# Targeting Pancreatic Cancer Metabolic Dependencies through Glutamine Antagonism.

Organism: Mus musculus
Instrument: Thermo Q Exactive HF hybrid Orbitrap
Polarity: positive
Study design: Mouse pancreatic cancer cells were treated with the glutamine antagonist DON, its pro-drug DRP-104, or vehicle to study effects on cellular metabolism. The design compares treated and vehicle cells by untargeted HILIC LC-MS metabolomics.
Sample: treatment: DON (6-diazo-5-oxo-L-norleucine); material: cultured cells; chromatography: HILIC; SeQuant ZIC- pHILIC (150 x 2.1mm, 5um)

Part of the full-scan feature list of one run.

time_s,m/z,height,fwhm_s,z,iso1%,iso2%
708,100.076,7.6e4,20,-,-,-
708,85.042,7.4e4,12,-,-,-
708,226.037,7.4e4,18,-,-,-
708,147.996,6.4e4,10,-,-,-
708,152.032,4.8e4,13,-,-,-
708,212.829,3.6e4,22,-,-,-
708,177.025,3.4e4,10,-,-,-
708,800.651,3.4e4,9,-,-,-
710,98.984,1.8e5,7,-,-,-
710,168.069,1.6e5,59,-,-,-
710,78.006,1.6e5,17,-,-,-
710,130.023,1.2e5,14,-,-,-
710,80.050,1.0e5,11,-,-,-
710,153.071,8.5e4,10,-,-,-
710,815.633,5.3e4,46,-,-,-
710,328.110,4.2e4,12,-,-,-
710,359.147,4.1e4,14,-,-,-
710,584.156,3.7e4,11,-,-,-
711,121.862,2.1e5,8,-,-,-
711,85.029,2.0e5,14,-,-,-
711,77.994,1.8e5,5,-,-,-
711,131.034,1.5e5,11,-,-,-
711,78.016,1.4e5,12,-,-,-
711,131.047,8.3e4,10,-,-,-
711,130.077,7.6e4,12,-,-,-
711,412.112,6.4e4,11,-,-,-
711,249.107,6.1e4,15,-,-,-
711,212.206,6.1e4,42,-,-,-
711,147.634,5.9e4,15,-,-,-
711,212.064,4.6e4,15,-,-,-
711,177.090,3.8e4,8,-,-,-
711,788.670,3.7e4,44,-,-,-
712,121.884,1.9e5,10,-,-,-
712,121.905,1.7e5,16,-,-,-
712,78.005,1.5e5,10,-,-,-
712,78.028,9.4e4,12,-,-,-
712,211.983,5.8e4,45,-,-,-
712,719.575,5.5e4,50,-,-,-
712,148.488,4.8e4,14,-,-,-
712,148.486,4.3e4,11,-,-,-
712,147.636,3.7e4,10,-,-,-
712,148.453,3.6e4,10,-,-,-
712,227.175,3.5e4,49,-,-,-
714,78.017,2.1e5,15,-,-,-
714,212.150,1.9e5,27,-,-,-
714,184.617,1.3e5,11,-,-,-
714,77.983,9.4e4,11,-,-,-
714,811.666,5.4e4,12,-,-,-
714,487.364,4.4e4,14,-,-,-
714,100.112,4.1e4,15,-,-,-
715,329.192,2.1e5,16,-,-,-
715,77.995,2.1e5,11,-,-,-
715,78.017,1.8e5,7,-,-,-
715,513.137,1.3e5,18,-,-,-
715,375.089,9.9e4,13,-,-,-
715,198.124,5.8e4,11,-,-,-
715,331.069,4.5e4,14,-,-,-
717,487.537,1.0e5,15,-,-,-
717,353.107,8.3e4,10,-,-,-
717,748.614,7.2e4,18,-,-,-
717,77.992,6.8e4,18,-,-,-
717,91.030,6.2e4,27,-,-,-
717,71.073,5.0e4,17,-,-,-
717,115.123,3.7e4,19,-,-,-
718,121.906,2.2e5,14,-,-,-
718,78.028,9.5e4,13,-,-,-
718,355.287,6.7e4,14,-,-,-
718,121.890,6.6e4,22,-,-,-
718,78.011,5.6e4,25,-,-,-
718,300.006,5.3e4,18,-,-,-
718,78.006,5.1e4,22,-,-,-
718,535.119,3.7e4,11,-,-,-
718,80.973,3.5e4,17,-,-,-
719,417.141,2.4e5,13,1,14,-
719,184.099,1.8e5,34,-,-,-
719,423.181,1.7e5,14,-,-,-
719,121.909,1.6e5,10,-,-,-
719,449.086,9.7e4,13,-,-,-
719,121.930,9.1e4,29,-,-,-
719,445.164,8.2e4,18,-,-,-
719,367.086,7.0e4,17,-,-,-
719,77.972,4.8e4,19,-,-,-
719,297.587,4.5e4,11,-,-,-
719,323.144,4.0e4,8,-,-,-
719,528.170,3.6e4,8,-,-,-
719,121.973,3.2e4,12,-,-,-
721,183.531,2.3e5,10,-,-,-
721,184.618,2.2e5,12,-,-,-
721,212.038,1.8e5,63,-,-,-
721,487.550,1.6e5,23,-,-,-
721,184.103,1.6e5,20,-,-,-
721,78.018,1.2e5,17,-,-,-
721,77.984,1.0e5,8,-,-,-
721,78.029,1.0e5,19,-,-,-
721,121.841,8.9e4,18,-,-,-
721,184.250,8.5e4,18,-,-,-
721,80.974,7.4e4,20,-,-,-
721,172.116,6.9e4,13,-,-,-
721,166.062,6.5e4,15,-,-,-
721,77.973,5.6e4,18,-,-,-
721,578.226,5.4e4,11,-,-,-
721,257.149,4.2e4,93,-,-,-
721,78.011,4.1e4,26,-,-,-
721,77.961,4.1e4,18,-,-,-
721,491.156,3.9e4,14,-,-,-
722,77.995,2.4e5,10,-,-,-
722,78.007,2.0e5,9,-,-,-
722,235.912,1.7e5,47,-,-,-
722,184.042,1.5e5,6,-,-,-
722,207.059,1.3e5,17,-,-,-
722,78.015,7.3e4,17,-,-,-
722,163.133,6.3e4,65,-,-,-
722,121.897,6.1e4,27,-,-,-
722,183.662,6.1e4,20,-,-,-
722,487.721,5.4e4,29,-,-,-
722,78.023,3.8e4,13,-,-,-
724,78.017,2.4e5,10,-,-,-
724,101.035,2.0e5,13,-,-,-
724,473.137,1.4e5,21,-,-,-
724,78.028,1.1e5,8,-,-,-
724,748.617,8.4e4,23,-,-,-
724,171.138,5.8e4,25,-,-,-
724,487.369,5.6e4,22,-,-,-
724,184.254,5.6e4,22,-,-,-
724,78.052,3.4e4,21,-,-,-
725,212.151,1.8e5,25,-,-,-
725,184.040,1.7e5,11,-,-,-
725,194.084,1.6e5,77,-,-,-
725,421.109,1.5e5,11,-,-,-
725,119.058,1.4e5,10,-,-,-
725,118.084,9.4e4,10,-,-,-
725,121.912,9.2e4,13,-,-,-
725,228.195,8.7e4,34,-,-,-
725,77.985,8.6e4,11,-,-,-
725,178.008,8.1e4,21,-,-,-
725,109.076,8.0e4,26,-,-,-
725,202.977,7.9e4,29,-,-,-
725,231.134,5.7e4,81,-,-,-
725,487.729,5.5e4,19,-,-,-
725,93.743,4.1e4,9,-,-,-
725,121.923,3.7e4,16,-,-,-
725,262.127,3.3e4,9,-,-,-
727,78.018,2.3e5,16,-,-,-
727,399.128,2.1e5,10,-,-,-
727,78.007,1.9e5,11,-,-,-
727,285.118,1.4e5,18,-,-,-
727,172.116,1.2e5,12,-,-,-
727,166.026,1.1e5,22,-,-,-
727,428.108,1.0e5,15,-,-,-
727,719.576,9.1e4,6,-,-,-
727,183.313,9.0e4,15,-,-,-
727,184.838,8.2e4,11,-,-,-
727,361.074,8.2e4,14,-,-,-
727,121.900,7.2e4,20,-,-,-
727,121.891,6.8e4,15,-,-,-
727,100.051,6.7e4,15,-,-,-
727,72.056,6.5e4,11,-,-,-
727,77.028,5.5e4,11,-,-,-
727,121.916,4.7e4,33,-,-,-
727,216.685,3.8e4,33,-,-,-
727,727.136,3.5e4,7,-,-,-
728,78.019,2.3e5,12,-,-,-
728,77.996,2.0e5,10,-,-,-
728,78.008,1.9e5,6,-,-,-
728,116.034,1.5e5,12,-,-,-
728,198.052,1.5e5,15,-,-,-
728,743.143,1.3e5,15,-,-,-
728,74.024,1.2e5,10,-,-,-
728,121.866,1.2e5,10,-,-,-
728,443.092,8.0e4,14,-,-,-
728,239.139,7.4e4,61,-,-,-
728,423.073,5.4e4,10,-,-,-
728,121.820,4.9e4,11,-,-,-
728,111.055,3.6e4,36,-,-,-
729,92.047,2.5e5,14,-,-,-
729,121.864,2.5e5,9,-,-,-
729,121.909,2.2e5,9,-,-,-
729,77.995,1.9e5,12,-,-,-
729,183.485,1.8e5,14,-,-,-
729,184.664,1.6e5,11,-,-,-
729,582.059,1.2e5,19,-,-,-
729,246.079,7.9e4,21,-,-,-
729,327.007,7.8e4,15,-,-,-
729,427.149,7.4e4,11,-,-,-
729,765.124,6.2e4,15,-,-,-
729,99.056,5.8e4,22,-,-,-
729,183.898,5.7e4,15,-,-,-
729,212.207,5.1e4,22,-,-,-
729,93.742,4.8e4,25,-,-,-
729,759.569,4.0e4,20,-,-,-
731,340.027,1.9e5,53,-,-,-
731,207.059,1.1e5,16,-,-,-
731,78.030,1.0e5,17,-,-,-
731,77.985,9.8e4,9,-,-,-
731,365.206,8.3e4,90,-,-,-
731,310.112,5.8e4,17,-,-,-
731,87.244,3.5e4,22,-,-,-
732,171.149,1.2e5,212,-,-,-
732,166.027,8.9e4,13,-,-,-
732,487.541,8.2e4,10,-,-,-
732,183.532,5.8e4,12,-,-,-
732,479.245,5.8e4,11,-,-,-
732,171.138,5.2e4,12,-,-,-
732,121.966,4.6e4,14,-,-,-
733,83.061,2.4e5,16,-,-,-
733,121.907,2.1e5,11,-,-,-
733,121.863,2.0e5,8,-,-,-
733,331.110,1.2e5,13,-,-,-
733,204.087,7.4e4,19,-,-,-
733,87.100,6.6e4,26,-,-,-
733,400.243,6.1e4,44,-,-,-
733,194.117,5.4e4,15,-,-,-
733,78.023,4.4e4,25,-,-,-
733,173.165,4.3e4,46,-,-,-
733,170.117,4.2e4,45,-,-,-
733,121.818,3.8e4,29,-,-,-
735,309.128,2.1e5,15,-,-,-
735,78.013,5.8e4,33,-,-,-
735,86.065,5.3e4,13,-,-,-
735,125.107,5.0e4,9,-,-,-
735,749.621,4.6e4,13,-,-,-
735,151.061,4.5e4,96,-,-,-
735,347.084,4.4e4,12,-,-,-
735,138.055,4.3e4,46,-,-,-
735,139.050,4.2e4,13,-,-,-
736,158.154,1.5e5,38,-,-,-
736,489.113,1.3e5,16,-,-,-
736,168.069,1.2e5,19,-,-,-
736,271.103,1.1e5,16,-,-,-
736,77.996,1.0e5,12,-,-,-
736,436.072,1.0e5,12,-,-,-
736,195.002,6.0e4,18,-,-,-
736,113.071,4.3e4,20,-,-,-
736,150.014,4.1e4,8,-,-,-
736,245.060,3.7e4,11,-,-,-
736,184.838,3.6e4,8,-,-,-
738,204.087,6.9e4,25,-,-,-
738,193.133,5.3e4,48,-,-,-
738,280.263,4.3e4,50,-,-,-
738,217.107,3.8e4,35,-,-,-
739,159.076,1.6e5,14,-,-,-
739,77.996,1.4e5,8,-,-,-
739,298.096,9.2e4,19,-,-,-
739,365.104,8.5e4,16,-,-,-
739,246.155,8.2e4,13,-,-,-
739,173.021,7.4e4,13,-,-,-
739,253.007,7.0e4,12,-,-,-
739,184.022,6.7e4,19,-,-,-
739,360.148,6.3e4,26,-,-,-
739,121.931,5.0e4,8,-,-,-
739,183.986,4.5e4,13,-,-,-
739,171.138,4.2e4,22,-,-,-
739,228.037,3.9e4,14,-,-,-
740,176.103,1.6e5,13,-,-,-
740,78.019,1.5e5,12,-,-,-
740,103.956,1.3e5,69,-,-,-
740,78.008,1.1e5,13,-,-,-
740,487.555,9.7e4,7,-,-,-
740,184.618,8.5e4,15,-,-,-
740,815.633,3.6e4,39,-,-,-
740,274.989,3.4e4,7,-,-,-
741,77.997,1.0e5,7,-,-,-
741,184.043,9.2e4,9,-,-,-
741,420.117,4.7e4,21,-,-,-
741,236.073,4.4e4,12,-,-,-
743,250.093,2.2e5,16,-,-,-
743,168.069,1.1e5,19,-,-,-
743,172.116,1.0e5,9,-,-,-
743,184.127,4.2e4,18,-,-,-
744,121.887,1.8e5,12,-,-,-
744,121.909,1.4e5,12,-,-,-
744,77.996,1.2e5,15,-,-,-
744,339.344,1.0e5,227,-,-,-
744,187.081,6.6e4,13,-,-,-
744,219.098,5.5e4,14,-,-,-
744,530.090,5.5e4,8,-,-,-
744,121.932,5.3e4,23,-,-,-
745,183.983,1.4e5,9,-,-,-
745,520.105,8.9e4,16,-,-,-
745,211.983,4.9e4,44,-,-,-
745,70.066,3.7e4,28,-,-,-
745,275.052,3.4e4,15,-,-,-
747,121.865,1.3e5,15,-,-,-
747,315.078,1.0e5,11,-,-,-
747,428.178,6.3e4,15,-,-,-
747,78.031,6.3e4,18,-,-,-
747,249.107,6.2e4,11,-,-,-
747,508.107,5.2e4,11,-,-,-
747,184.035,5.1e4,22,-,-,-
747,355.287,4.7e4,43,-,-,-
747,293.097,4.5e4,8,-,-,-
747,114.055,3.2e4,33,-,-,-
748,213.015,1.3e5,12,-,-,-
748,121.867,9.4e4,11,-,-,-
748,77.997,9.3e4,17,-,-,-
748,415.017,8.8e4,16,-,-,-
748,787.666,7.2e4,106,1,45,-
748,147.984,6.7e4,29,-,-,-
748,78.009,6.3e4,11,-,-,-
748,202.977,5.5e4,17,-,-,-
748,96.064,4.5e4,28,-,-,-
748,96.045,4.1e4,26,-,-,-
749,347.024,1.4e5,16,-,-,-
749,297.047,1.3e5,11,-,-,-
749,78.019,1.1e5,6,-,-,-
749,184.165,1.1e5,17,-,-,-
749,498.123,1.1e5,13,-,-,-
749,456.200,8.9e4,16,1,27,-
749,188.055,6.6e4,12,-,-,-
749,393.035,6.5e4,18,-,-,-
749,790.621,3.9e4,41,-,-,-
749,639.092,3.8e4,11,-,-,-
749,293.083,3.7e4,12,-,-,-
751,121.888,1.2e5,10,-,-,-
751,395.107,1.1e5,12,-,-,-
751,77.996,9.1e4,7,-,-,-
751,121.912,7.1e4,11,-,-,-
751,359.021,6.1e4,23,-,-,-
751,132.102,5.5e4,40,-,-,-
751,213.123,5.5e4,64,-,-,-
751,293.084,4.1e4,13,-,-,-
751,197.043,3.8e4,16,-,-,-
751,629.108,3.3e4,8,-,-,-
752,353.013,9.1e4,16,-,-,-
752,77.997,8.5e4,15,-,-,-
752,216.014,8.4e4,15,-,-,-
752,78.008,7.8e4,16,-,-,-
752,548.127,7.3e4,16,-,-,-
752,423.130,7.0e4,12,-,-,-
752,526.093,6.0e4,11,-,-,-
752,290.020,5.6e4,14,-,-,-
752,548.074,4.2e4,10,-,-,-
752,703.573,3.6e4,43,-,-,-
752,125.071,3.6e4,14,-,-,-
752,121.916,3.4e4,13,-,-,-
754,260.053,1.9e5,14,-,-,-
754,78.020,8.9e4,19,-,-,-
754,198.124,5.6e4,20,-,-,-
754,184.123,3.9e4,15,-,-,-
754,244.190,3.7e4,72,-,-,-
755,121.910,9.7e4,16,-,-,-
755,814.685,7.9e4,36,-,-,-
755,114.066,5.8e4,27,-,-,-
755,282.034,5.6e4,15,-,-,-
755,234.024,4.3e4,13,-,-,-
756,324.058,5.7e4,15,-,-,-
756,639.122,4.9e4,20,-,-,-
756,218.150,3.9e4,20,-,-,-
756,243.206,3.5e4,44,-,-,-
756,811.666,3.3e4,28,-,-,-
758,214.014,7.2e4,15,-,-,-
758,198.036,7.1e4,12,-,-,-
758,103.026,6.3e4,12,-,-,-
758,719.576,4.8e4,39,-,-,-
758,148.023,3.3e4,16,-,-,-
759,100.022,1.2e5,18,-,-,-
759,121.866,1.0e5,18,-,-,-
759,450.017,9.7e4,27,-,-,-
759,184.048,5.8e4,11,-,-,-
759,124.087,4.4e4,158,-,-,-
759,212.207,3.7e4,32,-,-,-
759,171.138,3.5e4,21,-,-,-
760,184.030,1.2e5,6,-,-,-
760,228.196,8.6e4,158,-,-,-
760,620.098,4.7e4,13,-,-,-
760,149.031,4.6e4,19,-,-,-
761,176.961,1.1e5,16,-,-,-
761,121.911,8.2e4,13,-,-,-
761,248.982,6.6e4,13,-,-,-
761,218.021,6.5e4,12,-,-,-
763,276.118,2.2e5,16,1,11,-
763,192.987,1.9e5,12,-,-,-
763,140.011,1.3e5,15,-,-,-
763,212.150,1.3e5,20,-,-,-
763,171.005,9.4e4,13,-,-,-
763,121.889,8.1e4,11,-,-,-
763,376.052,5.7e4,14,-,-,-
763,815.698,5.4e4,47,-,-,-
763,137.046,4.3e4,21,-,-,-
763,384.966,3.5e4,12,-,-,-
764,270.964,6.6e4,12,-,-,-
764,77.999,4.0e4,9,-,-,-
766,214.969,2.0e5,16,-,-,-
766,235.092,1.9e5,15,1,9,-
766,136.062,1.7e5,73,-,-,-
766,78.020,6.8e4,13,-,-,-
766,398.034,3.9e4,10,-,-,-
766,127.073,3.2e4,17,-,-,-
767,748.617,5.2e4,15,-,-,-
767,213.122,3.8e4,123,-,-,-
767,241.155,3.2e4,20,-,-,-
769,172.116,8.3e4,132,-,-,-
771,304.099,1.5e5,12,-,-,-
771,191.066,1.4e5,15,-,-,-
771,212.151,1.3e5,21,-,-,-
771,282.117,1.2e5,15,1,13,-
771,442.184,7.7e4,13,-,-,-
771,347.167,6.2e4,12,-,-,-
771,121.890,6.2e4,9,-,-,-
771,77.998,6.1e4,13,-,-,-
